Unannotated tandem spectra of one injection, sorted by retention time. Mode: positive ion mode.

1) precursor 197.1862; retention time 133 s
S, over 30%: 125.059 / 179.071 / 195.067 / 110.070 / 195.089 / 133.101 / 151.038 / 153.053. M, 5 to 30%: 181.084 / 107.048.

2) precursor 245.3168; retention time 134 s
S, over 30%: 207.059 / 243.066 / 211.132 / 240.008 / 204.994 / 212.147 / 209.146 / 154.976 / 110.949 / 191.105.

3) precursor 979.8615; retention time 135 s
S, over 30%: 501.162 / 502.163. M, 5 to 30%: 503.164 / 441.169 / 259.064 / 336.007 / 497.209 / 368.045 / 319.004 / 479.167.

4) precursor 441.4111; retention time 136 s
S, over 30%: 282.988 / 399.035 / 150.062 / 208.054 / 422.956 / 293.132 / 281.103 / 426.318 / 209.054 / 381.239.

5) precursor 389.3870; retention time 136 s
S, over 30%: 194.964 / 332.054 / 321.083 / 328.232 / 149.023 / 268.064 / 201.003 / 254.118 / 139.073 / 167.035.

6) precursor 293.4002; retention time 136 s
S, over 30%: 160.136 / 142.119 / 223.814 / 291.136 / 161.130 / 231.990 / 274.896 / 274.223 / 125.137 / 237.220.

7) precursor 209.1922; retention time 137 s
S, over 30%: 149.055 / 109.106 / 147.081 / 96.050 / 178.064 / 119.047 / 141.989.

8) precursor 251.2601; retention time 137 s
S, over 30%: 214.131 / 96.056 / 241.215 / 156.071 / 176.062 / 217.085 / 232.072 / 249.137 / 249.109 / 193.976.

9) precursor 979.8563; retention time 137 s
S, over 30%: 501.154. M, 5 to 30%: 502.159 / 377.445 / 184.863 / 504.199 / 317.076 / 317.117 / 191.028 / 683.229 / 721.178.

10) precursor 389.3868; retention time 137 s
S, over 30%: 213.110 / 247.097 / 341.103 / 231.115 / 367.065 / 255.271 / 317.092 / 114.903 / 132.077 / 327.245.

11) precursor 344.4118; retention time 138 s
S, over 30%: 185.079. M, 5 to 30%: 327.197 / 110.033 / 214.123 / 153.057 / 154.061 / 228.133 / 139.037 / 299.266 / 301.186.

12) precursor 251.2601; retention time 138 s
S, over 30%: 249.174 / 219.068 / 183.934 / 193.080 / 211.984 / 197.109 / 113.048 / 232.078 / 155.031 / 173.081.

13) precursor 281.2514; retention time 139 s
S, over 30%: 259.064 / 230.916 / 140.079 / 141.070 / 243.128 / 279.123 / 156.071 / 168.065 / 214.046 / 263.093.

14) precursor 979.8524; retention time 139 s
S, over 30%: 501.154 / 502.158. M, 5 to 30%: 190.113 / 498.652 / 239.149 / 364.013 / 927.892 / 442.169 / 587.240 / 169.044.

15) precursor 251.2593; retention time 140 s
S, over 30%: 180.007 / 186.126 / 215.236 / 207.140 / 141.070 / 121.062 / 103.051 / 134.040 / 111.112 / 157.099.

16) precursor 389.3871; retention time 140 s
S, over 30%: 291.177 / 217.096 / 253.994 / 213.116 / 328.236 / 133.067 / 233.049 / 287.016 / 387.273 / 143.117.

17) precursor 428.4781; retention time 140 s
S, over 30%: 411.222 / 383.138 / 227.023 / 409.141 / 412.229. M, 5 to 30%: 166.083 / 209.074 / 424.951 / 257.102 / 293.075.

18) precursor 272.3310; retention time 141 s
S, over 30%: 143.117 / 260.075 / 198.970 / 238.119 / 270.104 / 109.010 / 210.080 / 91.930 / 257.182 / 88.046.

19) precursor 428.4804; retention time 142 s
S, over 30%: 411.221 / 305.174. M, 5 to 30%: 210.060 / 225.075 / 380.133 / 235.052 / 261.131 / 209.074 / 381.162 / 227.848.

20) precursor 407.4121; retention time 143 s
S, over 30%: 175.078 / 119.045 / 327.170 / 405.206 / 251.136 / 226.154 / 167.066 / 123.122 / 345.945 / 346.038.

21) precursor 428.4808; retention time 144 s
S, over 30%: 411.220 / 212.109 / 193.082 / 308.663 / 413.230 / 173.130 / 251.126 / 327.195 / 104.132 / 293.139.

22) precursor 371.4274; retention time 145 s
S, over 30%: 133.086 / 288.065 / 157.119 / 195.871 / 275.078 / 170.086 / 272.996 / 249.068 / 369.229 / 177.113.

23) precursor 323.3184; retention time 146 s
S, over 30%: 243.119 / 182.103 / 279.065 / 273.081 / 239.004 / 240.088 / 152.070 / 192.980 / 305.156 / 229.214.

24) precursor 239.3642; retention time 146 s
S, over 30%: 221.059 / 207.005 / 237.024 / 108.022 / 205.092 / 177.088 / 220.100 / 140.042 / 183.061 / 135.074.

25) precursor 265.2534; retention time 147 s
S, over 30%: 116.070 / 263.135 / 157.062 / 249.113 / 221.066 / 121.029 / 258.025 / 99.015 / 145.013 / 203.065.

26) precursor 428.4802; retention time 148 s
S, over 30%: 411.221. M, 5 to 30%: 412.221 / 411.263 / 139.071 / 264.146 / 236.112 / 347.257 / 267.159 / 359.069 / 201.116.

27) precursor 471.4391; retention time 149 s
S, over 30%: 455.248 / 469.162 / 456.256 / 347.123 / 129.105 / 185.080 / 113.023 / 209.065 / 255.105 / 283.142.

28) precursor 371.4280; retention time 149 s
S, over 30%: 369.677 / 313.090 / 239.149 / 123.045 / 132.911 / 263.138 / 326.120 / 176.961 / 247.091 / 265.159.

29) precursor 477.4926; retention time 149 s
S, over 30%: 279.112 / 330.077 / 229.865 / 320.118 / 445.191 / 386.220 / 440.196 / 98.985 / 189.064 / 240.070.

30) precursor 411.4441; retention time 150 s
S, over 30%: 409.186. M, 5 to 30%: 175.105 / 363.133 / 133.099 / 409.708 / 334.163 / 377.116 / 279.168 / 239.139 / 266.908.

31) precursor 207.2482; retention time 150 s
S, over 30%: 123.084 / 152.074 / 163.108 / 205.051 / 123.155 / 119.088 / 137.095 / 186.091 / 95.083 / 190.970.

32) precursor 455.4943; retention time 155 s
S, over 30%: 397.024 / 177.109 / 215.130 / 209.106 / 277.157 / 155.071 / 163.040 / 364.161 / 367.197 / 387.139.

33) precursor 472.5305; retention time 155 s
S, over 30%: 455.246. M, 5 to 30%: 456.250 / 283.154 / 466.072 / 111.044 / 113.063 / 262.128 / 383.077 / 221.128 / 223.284.

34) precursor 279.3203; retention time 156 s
S, over 30%: 176.059 / 189.022 / 105.066 / 263.115 / 153.074 / 217.025 / 236.074 / 173.950 / 107.056 / 249.064.

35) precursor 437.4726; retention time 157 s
S, over 30%: 250.076 / 266.073 / 420.200 / 125.074 / 413.255 / 339.105 / 420.241 / 351.159 / 303.076 / 364.137.

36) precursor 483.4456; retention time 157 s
S, over 30%: 137.057 / 315.126 / 250.092 / 110.976 / 297.113 / 344.077 / 224.997 / 140.982 / 153.126 / 325.185.

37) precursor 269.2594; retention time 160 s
S, over 30%: 267.152 / 267.120 / 249.146. M, 5 to 30%: 250.077 / 156.105 / 166.059 / 237.048 / 251.123 / 84.077 / 193.115.

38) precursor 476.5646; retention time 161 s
S, over 30%: 460.285 / 459.277. M, 5 to 30%: 460.172 / 133.106 / 371.227 / 401.109 / 133.085 / 336.112 / 107.046 / 440.188.

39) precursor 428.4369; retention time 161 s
S, over 30%: 184.074 / 143.019 / 379.221 / 413.758 / 422.894 / 135.027 / 155.045 / 225.120 / 278.152 / 121.035.

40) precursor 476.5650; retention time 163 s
S, over 30%: 459.277. M, 5 to 30%: 133.084 / 461.288 / 460.281 / 371.226 / 459.373 / 280.899 / 221.141 / 296.685 / 151.033.

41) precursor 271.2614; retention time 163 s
S, over 30%: 269.113 / 211.095 / 233.077 / 159.082 / 145.018 / 225.095 / 247.112 / 143.074 / 235.137 / 210.116.

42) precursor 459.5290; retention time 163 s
S, over 30%: 177.112 / 249.121 / 133.085 / 129.105 / 205.048 / 298.174 / 229.089 / 392.146 / 397.239 / 415.236.

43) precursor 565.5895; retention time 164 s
S, over 30%: 563.217 / 219.105 / 217.089 / 524.949 / 370.068 / 424.153 / 552.556 / 301.096 / 277.112 / 311.183.

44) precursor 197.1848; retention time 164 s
S, over 30%: 95.053 / 109.957 / 178.092 / 195.132 / 181.046 / 149.054 / 141.893.

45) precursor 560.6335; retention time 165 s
S, over 30%: 543.303. M, 5 to 30%: 544.303 / 545.302 / 305.159 / 177.109 / 331.164 / 265.163 / 261.136 / 455.238 / 457.404.

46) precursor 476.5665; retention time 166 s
S, over 30%: 459.280. M, 5 to 30%: 460.280 / 297.141 / 177.111 / 133.086 / 236.108 / 450.232 / 342.057 / 221.136 / 371.234.

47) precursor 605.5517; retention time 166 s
S, over 30%: 249.111 / 543.299 / 587.332 / 588.312 / 542.184 / 353.209 / 423.068 / 251.123 / 269.127 / 181.046.

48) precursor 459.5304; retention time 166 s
S, over 30%: 133.085 / 320.094 / 413.141 / 273.076 / 207.033 / 291.121 / 353.209 / 415.256 / 228.123 / 267.128.

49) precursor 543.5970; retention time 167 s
S, over 30%: 133.083 / 541.184 / 455.256 / 336.137 / 141.053 / 298.085 / 187.077 / 462.663 / 532.237 / 196.182.

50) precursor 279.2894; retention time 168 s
S, over 30%: 277.103 / 116.062 / 128.062 / 199.058 / 249.073 / 209.142 / 129.073 / 160.975 / 121.046 / 187.079.

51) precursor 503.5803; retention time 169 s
S, over 30%: 133.086 / 177.112 / 441.268 / 221.141 / 144.886 / 256.113 / 459.276 / 320.167 / 417.111 / 339.197.

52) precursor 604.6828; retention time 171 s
S, over 30%: 587.327. M, 5 to 30%: 589.327 / 588.330 / 499.270 / 99.045 / 349.185 / 305.162 / 161.880 / 275.149 / 589.145.

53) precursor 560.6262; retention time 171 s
S, over 30%: 543.303 / 544.301. M, 5 to 30%: 503.308 / 375.163 / 177.018 / 255.085 / 109.065 / 399.107 / 409.168 / 201.127.

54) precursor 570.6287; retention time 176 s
S, over 30%: 361.158 / 307.145 / 148.081 / 424.146 / 350.165 / 460.675 / 134.872 / 152.057 / 268.131 / 189.088.

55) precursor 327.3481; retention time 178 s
S, over 30%: 316.172 / 219.119 / 99.044 / 267.150 / 252.125 / 293.206 / 325.200 / 219.146 / 154.093 / 211.170.

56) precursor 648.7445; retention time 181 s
S, over 30%: 631.354 / 632.356 / 133.089. M, 5 to 30%: 161.991 / 633.355 / 368.275 / 99.042 / 289.141 / 145.082 / 350.178.

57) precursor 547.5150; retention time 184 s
S, over 30%: 285.130 / 545.315 / 138.063 / 153.057 / 246.295 / 370.210 / 189.084 / 319.109 / 473.111 / 507.158.

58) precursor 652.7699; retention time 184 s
S, over 30%: 635.387 / 393.185 / 636.389. M, 5 to 30%: 177.112 / 133.085 / 394.185 / 637.392 / 181.045 / 207.081 / 353.210.

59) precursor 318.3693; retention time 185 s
S, over 30%: 177.112 / 274.172 / 221.135 / 308.165 / 276.059 / 153.084 / 286.081 / 105.934 / 265.164 / 169.012.

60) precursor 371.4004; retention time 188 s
S, over 30%: 209.152 / 360.204 / 361.206 / 360.705 / 191.141 / 208.098 / 369.225 / 252.124 / 197.108 / 347.168.

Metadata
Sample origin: Homo sapiens
Mass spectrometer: maXis
Method: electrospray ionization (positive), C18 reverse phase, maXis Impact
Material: skin swab
Extract: ethanol-water (1:1)
Clinical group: healthy
Project: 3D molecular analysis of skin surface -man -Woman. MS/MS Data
